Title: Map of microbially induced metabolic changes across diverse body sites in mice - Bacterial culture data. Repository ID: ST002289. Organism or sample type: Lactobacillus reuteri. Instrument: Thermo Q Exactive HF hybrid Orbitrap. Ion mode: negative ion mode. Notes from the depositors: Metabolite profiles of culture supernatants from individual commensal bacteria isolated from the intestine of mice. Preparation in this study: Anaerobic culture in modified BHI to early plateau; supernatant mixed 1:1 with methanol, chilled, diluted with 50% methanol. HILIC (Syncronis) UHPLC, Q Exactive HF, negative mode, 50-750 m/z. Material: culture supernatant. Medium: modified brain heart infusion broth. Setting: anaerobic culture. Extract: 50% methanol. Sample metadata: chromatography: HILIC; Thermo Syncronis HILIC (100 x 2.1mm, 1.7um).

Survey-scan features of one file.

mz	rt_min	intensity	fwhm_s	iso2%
287.097	5.60	3.1e5	7	3
167.020	5.60	1.8e5	4	-
105.019	5.60	1.2e5	8	-
163.060	5.61	1.9e5	14	-
212.980	5.61	1.1e5	14	9
370.160	5.63	4.7e5	4	-
105.989	5.63	1.4e5	41	-
86.993	5.63	1.3e5	7	-
155.873	5.64	1.5e6	44	-
154.995	5.64	1.1e6	25	1
157.871	5.64	6.1e5	26	-
180.878	5.64	5.9e5	16	-
157.871	5.64	4.4e5	23	-
91.003	5.64	4.3e5	26	-
372.114	5.64	3.9e5	17	7
309.013	5.64	2.9e5	4	69
126.935	5.64	2.6e5	4	-
159.869	5.64	2.1e5	42	-
128.932	5.64	1.6e5	4	-
308.983	5.64	1.4e5	24	-
274.948	5.64	1.3e5	18	-
144.967	5.64	1.2e5	26	-
284.124	5.65	1.8e5	4	-
342.165	5.65	1.2e5	4	-
173.056	5.71	5.5e5	8	1
229.155	5.81	1.6e6	4	1
411.233	5.81	2.5e5	4	2
87.024	5.81	1.2e5	14	-
342.165	5.82	1.6e5	4	-
291.097	5.83	5.4e5	4	-
416.129	5.83	2.7e5	6	-
356.181	5.83	1.6e5	5	-
150.041	5.86	1.4e6	5	-
370.160	5.86	3.8e5	5	-
270.108	5.86	1.2e5	5	-
328.150	5.88	6.9e5	5	-
241.093	5.90	1.3e5	5	-
61.988	5.91	1.4e5	14	-
330.103	5.95	7.9e5	80	-
232.938	5.95	2.3e5	35	-
612.286	5.95	1.4e5	4	-
249.134	5.97	6.9e5	4	-
441.197	6.00	2.3e5	4	-
326.207	6.02	2.4e5	7	-
443.176	6.02	2.1e5	5	-
425.275	6.04	2.0e5	5	-
453.197	6.07	1.5e6	5	1
132.867	6.07	2.9e5	23	-
134.864	6.07	1.8e5	23	-
134.865	6.07	1.2e5	22	-
146.938	6.08	9.5e5	26	1
475.179	6.08	1.9e5	4	-
227.139	6.10	8.4e5	4	-
356.145	6.11	1.7e5	5	-
102.948	6.13	1.9e5	24	-
503.285	6.13	1.1e5	6	-
190.928	6.16	1.5e6	46	1
168.066	6.17	6.3e5	14	-
215.139	6.19	1.4e5	4	-
185.045	6.22	2.8e5	7	-
185.056	6.22	2.0e5	5	-
328.150	6.22	2.0e5	4	-
157.011	6.25	2.5e5	32	-
258.914	6.26	2.9e5	32	-
290.970	6.27	1.1e5	20	-
249.807	6.32	2.3e5	28	-
113.007	6.32	1.7e5	5	-
112.985	6.37	2.9e7	25	1
233.103	6.37	1.4e6	5	-
394.889	6.37	4.6e5	24	-
354.007	6.37	2.3e5	6	40
385.937	6.37	1.5e5	16	-
453.924	6.37	1.2e5	12	-
181.976	6.38	1.1e5	23	-
113.988	6.39	6.4e5	25	-
489.269	6.40	1.5e5	7	-
113.008	6.40	1.4e5	2	-
248.959	6.41	6.3e6	21	1
316.946	6.41	4.4e6	19	-
180.972	6.41	3.7e6	23	-
384.933	6.41	2.3e6	14	-
452.921	6.41	1.6e6	12	-
332.920	6.41	1.1e6	23	2
520.908	6.41	9.3e5	11	3
400.907	6.41	8.3e5	21	-
468.894	6.41	7.9e5	21	7
588.895	6.41	5.8e5	11	4
536.882	6.41	5.6e5	19	8
604.869	6.41	3.8e5	16	3
656.882	6.41	2.3e5	9	5
672.856	6.41	2.2e5	11	-
620.843	6.41	1.3e5	21	13
462.876	6.41	1.2e5	24	-
740.843	6.41	1.1e5	10	5
724.869	6.41	1.1e5	8	-
112.963	6.42	1.9e5	2	-
113.007	6.44	2.0e5	4	-
112.963	6.46	1.8e5	4	-
247.808	6.47	5.3e5	29	-
326.902	6.47	3.3e5	28	-
